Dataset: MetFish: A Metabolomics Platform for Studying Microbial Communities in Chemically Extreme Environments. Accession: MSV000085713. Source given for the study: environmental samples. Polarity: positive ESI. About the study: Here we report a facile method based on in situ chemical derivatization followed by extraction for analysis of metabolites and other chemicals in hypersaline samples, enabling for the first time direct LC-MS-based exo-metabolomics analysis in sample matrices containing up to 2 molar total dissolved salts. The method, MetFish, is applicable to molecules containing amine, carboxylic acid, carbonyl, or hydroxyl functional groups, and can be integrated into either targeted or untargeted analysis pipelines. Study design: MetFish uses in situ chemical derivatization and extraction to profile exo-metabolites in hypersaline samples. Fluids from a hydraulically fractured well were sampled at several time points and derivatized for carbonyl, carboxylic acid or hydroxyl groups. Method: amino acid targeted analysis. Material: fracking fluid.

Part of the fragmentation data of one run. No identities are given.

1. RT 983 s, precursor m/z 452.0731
strong (>30%): 388.1122 389.1125
medium (5-30%): 186.0918 235.0664
weak (<5%): 84.0816 95.0863 97.0655 123.0809 146.0605 171.1046 174.0919 250.0773 251.0861 316.0800 370.1107

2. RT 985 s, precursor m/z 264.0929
strong (>30%): 171.1045 186.0917 250.0773
medium (5-30%): 157.0888 170.0967 172.0760 264.0942
weak (<5%): 172.1083 174.0916 177.1278 187.0958

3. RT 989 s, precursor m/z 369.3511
strong (>30%): 290.1298 354.0920
medium (5-30%): 157.0890 170.0968 171.1043 172.0764 172.1080 174.0918 305.1516 355.0951
weak (<5%): 186.0918 234.0595 252.0688 291.1312 304.1451

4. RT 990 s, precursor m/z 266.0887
strong (>30%): 250.0775
medium (5-30%): 157.0889 170.0969 171.1045 172.0761 172.1080 251.0805
weak (<5%): 158.0922 186.0918 252.0735

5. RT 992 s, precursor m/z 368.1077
strong (>30%): 171.1045 290.1299 304.1455 354.0919 368.1096
medium (5-30%): 157.0890 170.0967 172.0762 174.0915 186.0918 213.1062 258.1447 289.1279 303.1404 305.1519 353.0894
weak (<5%): 172.1081 187.0988 234.0594 252.0699 321.1313

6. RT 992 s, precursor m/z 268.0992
strong (>30%): 252.0736 268.1001
medium (5-30%): 157.0890 158.0925 171.1045 172.0760 172.1078 173.0796 253.0768
weak (<5%): 109.0655 121.1017 123.0809 159.0959 170.0969 173.1111 174.0802 187.0954 251.0804

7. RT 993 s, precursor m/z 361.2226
strong (>30%): 171.1046 186.0918 298.1318
medium (5-30%): 170.0967 211.0997 253.1343
weak (<5%): 174.0919 187.0998 227.1285 234.0585 237.1153 297.1240

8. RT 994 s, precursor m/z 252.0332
strong (>30%): 236.0618
medium (5-30%): 157.0881 158.0925 170.0965 171.1045 237.0630 238.0584
weak (<5%): 172.0764 173.0799 220.9904 223.0062

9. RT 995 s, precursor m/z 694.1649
strong (>30%): 264.0931 335.0675
medium (5-30%): 171.1045 186.0917 265.0976 303.0955 336.0742 399.0294
weak (<5%): 136.0220 169.0887 233.0506 320.0448 333.0522 337.0802 369.1153

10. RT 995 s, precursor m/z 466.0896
strong (>30%): 402.1275
medium (5-30%): 156.0877 169.0907 170.0967 171.1046 174.0917 186.0918 187.1144 202.0865 216.1129 234.0588 235.0666 403.1293
weak (<5%): 140.0927 146.0967 155.0843 160.0760 169.1042 186.1106 203.0945 218.0623 233.1157 236.0735 251.0856 252.0676 264.0936 265.1007 340.1210

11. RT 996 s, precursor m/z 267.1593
strong (>30%): 251.0806 252.0732
medium (5-30%): 157.0889 158.0923 170.0970 171.1041 172.0761 172.1080 173.0794 250.0778 253.0766
weak (<5%): 173.1117 186.0916 187.0952

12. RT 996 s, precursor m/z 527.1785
strong (>30%): 433.1824
medium (5-30%): 88.0223 160.1125 171.1046 186.0916 264.0932 294.1286 298.1269 326.1176 335.0677 360.0945 362.0936 373.1007 387.1172 388.1246 389.1324 390.1394 397.1463 404.1440 417.1514 418.1588 432.1757 434.1862 452.0864 527.1792
weak (<5%): 251.0859 402.1349 499.1488

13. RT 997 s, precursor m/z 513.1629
strong (>30%): 131.0706 264.0933 419.1668 513.1637
medium (5-30%): 103.0759 171.1045 174.0918 186.0918 220.0428 249.0699 265.0996 374.1092 375.1166 388.1248 389.1326 390.1310 404.1428 418.1600 420.1690 433.1828 468.1084
weak (<5%): 88.0222 123.0809 160.1125 169.0884 263.0861 403.1355 438.0715

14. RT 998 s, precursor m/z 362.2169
strong (>30%): 170.0967 171.1045 284.1160 298.1318 348.0782
medium (5-30%): 157.0887 174.0917 186.0915 211.0997 234.0592 253.1340 299.1377
weak (<5%): 172.0763 172.1082 187.0994 252.0681

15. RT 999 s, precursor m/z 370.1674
strong (>30%): 170.0968 171.1041 290.1299 354.0920 355.0948
medium (5-30%): 157.0890 158.0923 172.0764 172.1078 174.0918 186.0916 187.0954 234.0591 291.1330 304.1458 305.1523 306.1554 356.0902
weak (<5%): 173.0801 175.0952 187.1121 202.0867 235.0628 370.1625

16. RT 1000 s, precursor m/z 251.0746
strong (>30%): 157.0889 172.0761 236.0618
medium (5-30%): 158.0927 171.1048 173.0798 223.0059 237.0624
weak (<5%): 156.0814 170.0967 171.0915 185.1078 220.9910

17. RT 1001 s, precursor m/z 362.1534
strong (>30%): 170.0967 171.1046 284.1160 298.1317 348.0782
medium (5-30%): 157.0887 172.0757 174.0916 186.0919 211.0995 234.0594 253.1344 299.1371
weak (<5%): 172.1080 187.0983 297.1240

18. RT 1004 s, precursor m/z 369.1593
strong (>30%): 171.1045 290.1300 354.0919
medium (5-30%): 157.0891 170.0968 172.0763 174.0918 186.0919 234.0584 304.1454 305.1514 355.0954
weak (<5%): 172.1085 187.0962 213.1068 252.0695

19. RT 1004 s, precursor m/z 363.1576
strong (>30%): 284.1160 348.0780
medium (5-30%): 157.0889 170.0968 171.1044 172.0759 172.1078 174.0914 186.0914 234.0590 298.1321 299.1378 349.0815
weak (<5%): 202.0868 252.0678 285.1189 300.1413

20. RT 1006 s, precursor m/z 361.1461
strong (>30%): 170.0967 171.1045 186.0918 298.1317
medium (5-30%): 174.0918 186.1155 187.0992 211.0997 234.0586 235.0665 253.1342
weak (<5%): 59.0499 84.0816 127.0868 146.0968 169.0860 172.1116 202.0862 221.0501 227.1280 297.1241

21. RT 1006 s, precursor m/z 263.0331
strong (>30%): 171.1045 186.0916
medium (5-30%): 170.0967

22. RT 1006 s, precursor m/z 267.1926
strong (>30%): 251.0806 252.0731
medium (5-30%): 157.0890 158.0923 170.0967 171.1043 172.0762 172.1078 173.0794 186.0912 250.0775 253.0770
weak (<5%): 173.1114 187.0945

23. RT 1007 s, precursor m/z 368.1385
strong (>30%): 171.1047 186.0918 290.1303 304.1455 354.0920
medium (5-30%): 157.0893 170.0968 172.0762 174.0916 213.1064 235.0668 258.1451 305.1518 321.1294 353.0893
weak (<5%): 172.1082 234.0595 289.1252 303.1402

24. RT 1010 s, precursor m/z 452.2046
strong (>30%): 388.1123 389.1126
medium (5-30%): 146.0604 186.0918 235.0667 265.1010
weak (<5%): 123.0810 171.1045 174.0919 188.1108 203.0946 234.0588 250.0776 264.0934 266.1042

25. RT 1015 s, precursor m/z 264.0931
strong (>30%): 171.1046 186.0918 250.0774 264.0933
medium (5-30%): 157.0889 170.0967 172.0761
weak (<5%): 172.1080 187.0950

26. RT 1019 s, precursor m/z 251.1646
strong (>30%): 236.0618
medium (5-30%): 171.1039 237.0623
weak (<5%): 157.0881 170.0966 171.0910 172.0766 185.1074

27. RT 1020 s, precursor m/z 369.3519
strong (>30%): 290.1299 354.0920
medium (5-30%): 157.0889 170.0967 171.1045 172.0760 172.1074 174.0915 186.0917 234.0586 305.1520 355.0954
weak (<5%): 187.0949 202.0869 235.0643 252.0688 291.1333 304.1444 322.1339

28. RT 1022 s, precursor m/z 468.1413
strong (>30%): 174.0138 218.0638
medium (5-30%): 170.0969 171.1047 174.0917 175.0212 186.0918 202.0692 203.0403 217.0569 219.0691 250.0776 371.1584 372.1655 389.1683 402.1385 404.1279 405.0902
weak (<5%): 162.0553 188.1463 234.0593 251.0807 327.1072 373.0989 373.1740 388.1595 403.1270 406.0933

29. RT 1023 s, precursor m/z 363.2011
strong (>30%): 284.1159 348.0781
medium (5-30%): 157.0888 170.0967 171.1043 172.0761 172.1078 174.0917 186.0918 234.0590 298.1316 299.1375 349.0812
weak (<5%): 146.0965 187.0954 202.0869 235.0629 252.0689 285.1188

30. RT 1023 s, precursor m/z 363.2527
strong (>30%): 284.1160 348.0781
medium (5-30%): 157.0889 170.0967 171.1041 172.0759 172.1080 174.0916 186.0917 299.1379 349.0811
weak (<5%): 175.0954 187.0956 202.0865 234.0589 235.0626 252.0689 253.1339 285.1199 298.1311 300.1424

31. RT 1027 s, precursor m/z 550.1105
strong (>30%): 486.1491
medium (5-30%): 186.0916 340.1212 373.1012 487.1509
weak (<5%): 171.1045 308.1304 309.1386 324.1258 341.1247 348.1145 458.1546

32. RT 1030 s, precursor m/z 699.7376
strong (>30%): 171.1044 186.0917 348.1143 349.1212
medium (5-30%): 170.0966 172.1081 174.0916 187.0951 234.0587 235.0635 303.1164 304.1198 305.1136 350.1251 351.1211 354.1281 501.1725 507.1872 517.2040 523.2180
weak (<5%): 146.0968 175.0950 202.0866 236.0535 252.0692 433.1230 502.1790 522.2132

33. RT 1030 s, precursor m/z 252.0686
strong (>30%): 236.0618 252.0662
medium (5-30%): 170.0967 171.1045 174.0914 237.0450 237.0630
weak (<5%): 172.1085 186.0918 202.0862 234.0589 238.0570

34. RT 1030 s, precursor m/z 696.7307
strong (>30%): 170.0966 171.1045 186.0917 303.1165 349.1220
medium (5-30%): 174.0916 187.0950 202.0864 234.0587 252.0690 348.1142 350.1254 473.1502 474.1568 517.2034 518.2069 519.2053
weak (<5%): 146.0968 172.1081 235.0645 285.1594 295.1335 304.1193 489.1709 501.1708 502.1744 503.1833 537.1115

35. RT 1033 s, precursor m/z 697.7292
strong (>30%): 170.0967 171.1045 186.0917 303.1166 349.1221
medium (5-30%): 172.1078 174.0917 187.0952 202.0869 234.0587 252.0694 304.1195 348.1142 350.1254 519.2052
weak (<5%): 146.0970 235.0620 285.1605 501.1736 517.2024

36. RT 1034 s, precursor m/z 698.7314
strong (>30%): 170.0966 171.1044 186.0917 303.1165 348.1141 349.1218 350.1253
medium (5-30%): 172.1080 174.0916 175.0947 187.0953 202.0869 234.0587 235.0625 252.0688 304.1198 305.1150 351.1213 354.1285 501.1724 507.1884
weak (<5%): 146.0965 236.0548 253.0715 502.1743 517.1992 518.2047 520.2064

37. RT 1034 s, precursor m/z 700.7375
strong (>30%): 171.1045 186.0917 348.1143 517.2040 523.2179
medium (5-30%): 160.1122 170.0965 172.1080 187.0950 340.1936 349.1195 350.1220 354.1291 372.1840 401.1322 433.1230 472.1454 473.1532 478.1592 479.1678 501.1733 502.1787 507.1863 508.1935 518.2075 522.2128 536.1077 542.1218

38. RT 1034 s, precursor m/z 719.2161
strong (>30%): 186.0917 190.0865 250.0535 268.0641 371.1022
medium (5-30%): 170.0966 171.1044 174.0917 187.0981 202.0865 204.0480 222.0586 234.0587 251.0568 303.1164 348.1143 349.1217 355.1379 365.1175 369.1167 372.1057 517.2042 523.2181
weak (<5%): 116.0711 162.0915 488.1654 494.1794 674.1891

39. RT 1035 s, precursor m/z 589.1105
strong (>30%): 88.0223 119.9941 186.0917 349.1222
medium (5-30%): 170.0967 171.1044 174.0917 195.9381 234.0587 303.1167 348.1144 348.8926 350.1253
weak (<5%): 172.1079 187.0950 202.0864 229.9063 235.0638 252.0689 304.1206 354.1285

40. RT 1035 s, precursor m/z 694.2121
strong (>30%): 501.1720 517.2029
medium (5-30%): 160.1121 171.1043 186.0914 310.1223 326.1171 338.1777 340.1935 355.1811 369.1597 370.1674 372.1832 401.1320 433.1219 472.1456 473.1534 474.1612 486.1515 488.1645 502.1781 516.1953 536.1069 580.1570
weak (<5%): 295.1356 337.1696 348.1140 357.0850

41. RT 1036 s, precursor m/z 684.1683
strong (>30%): 171.1046 186.0918 349.1219
medium (5-30%): 170.0967 174.0917 187.0951 202.0866 234.0588 252.0693 303.1167 335.1433 348.1145 350.1246 354.1316 355.1376 417.0921
weak (<5%): 146.0968 172.0761 172.1081 235.0644 304.1196 335.1056 337.1346 341.1034 488.1426 489.1514 501.1721 505.1906

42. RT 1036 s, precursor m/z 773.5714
strong (>30%): 186.0918 348.1147
medium (5-30%): 170.0966 171.1046 174.0917 187.0951 234.0590 303.1169 349.1206 354.1284
weak (<5%): 172.1081 174.1442 202.0868 235.0660 251.0853 252.0701 338.1789 350.1232 355.1366

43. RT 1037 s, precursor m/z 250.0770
strong (>30%): 236.0618 250.0774
medium (5-30%): 171.0914 171.1044 185.1077
weak (<5%): 143.0731 157.0888 170.0967 172.0763 186.1162

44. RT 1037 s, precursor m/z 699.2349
strong (>30%): 171.1046 186.0918 348.1146
medium (5-30%): 170.0968 172.1078 174.0918 187.0953 234.0582 235.0639 303.1168 304.1203 349.1212 350.1250 351.1227 354.1285 501.1732 507.1871
weak (<5%): 175.0950 252.0704 305.1145 355.1328 502.1750 517.2018 522.2119

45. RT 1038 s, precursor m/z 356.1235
strong (>30%): 75.0763 170.0967 171.1017 174.0917
medium (5-30%): 157.0891 172.0763 172.1078 175.0952 186.0917 187.0949 202.0865 234.0587 235.0617 252.0694 308.1269 309.1303
weak (<5%): 72.0449 120.0691 131.0495 131.0730 146.0966 158.0925 159.0677 160.0754 187.0624 203.0895 253.0720 340.1119

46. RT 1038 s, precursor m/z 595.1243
strong (>30%): 88.0223 119.9941 186.0917
medium (5-30%): 170.0967 171.1045 174.0917 195.9381 202.0864 234.0587 252.0691 308.1270 348.1146 355.1360 403.1352
weak (<5%): 146.0969 172.1078 175.0951 187.0953 235.0623 303.1174 349.1218 354.1317 356.1382 361.0399 370.1336 373.1013 389.0977 405.0895

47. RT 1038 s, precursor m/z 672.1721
strong (>30%): 186.0917 493.1466 519.1235 525.1372
medium (5-30%): 170.0966 171.1045 174.0917 187.0951 234.0587 303.1169 308.1052 310.1220 312.1022 323.1063 340.0954 341.1037 342.1126 348.1144 349.1209 374.1042 404.0593 441.1277 446.1384 487.1335 488.1398 494.1504 520.1273 672.1735

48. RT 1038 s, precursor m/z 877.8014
strong (>30%): 186.0917 348.1144
medium (5-30%): 171.1045 187.0949 349.1176 354.1280
weak (<5%): 170.0964 172.1080 235.0663 350.1136 355.1310 501.1729 507.1865

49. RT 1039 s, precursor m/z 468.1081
strong (>30%): 186.0916
medium (5-30%): 88.0222 119.9940 171.1045 187.0950 218.0637 348.1143
weak (<5%): 170.0966 172.1080 174.0137 174.0917 234.0585 235.0664 303.1166 349.1173

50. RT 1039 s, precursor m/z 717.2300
strong (>30%): 186.0917 369.1158
medium (5-30%): 170.0966 171.1045 174.0917 187.0954 190.0865 202.0866 234.0587 250.0536 268.0642 303.1165 348.1145 349.1217 350.1236 354.1301 355.1370 363.1012 517.2050
weak (<5%): 251.0564 252.0452 308.1274 365.1178 368.1140 370.1210 540.1939 620.1502 700.1624

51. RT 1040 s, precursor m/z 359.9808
strong (>30%): 88.0222 151.9660 186.0918
medium (5-30%): 75.0763 119.9941 159.1046 170.0967 171.1045 174.0919
weak (<5%): 70.0659 86.0608 160.1078 172.1064 187.0956 189.1152 204.1029 221.1051 234.0587 348.1142 354.1298
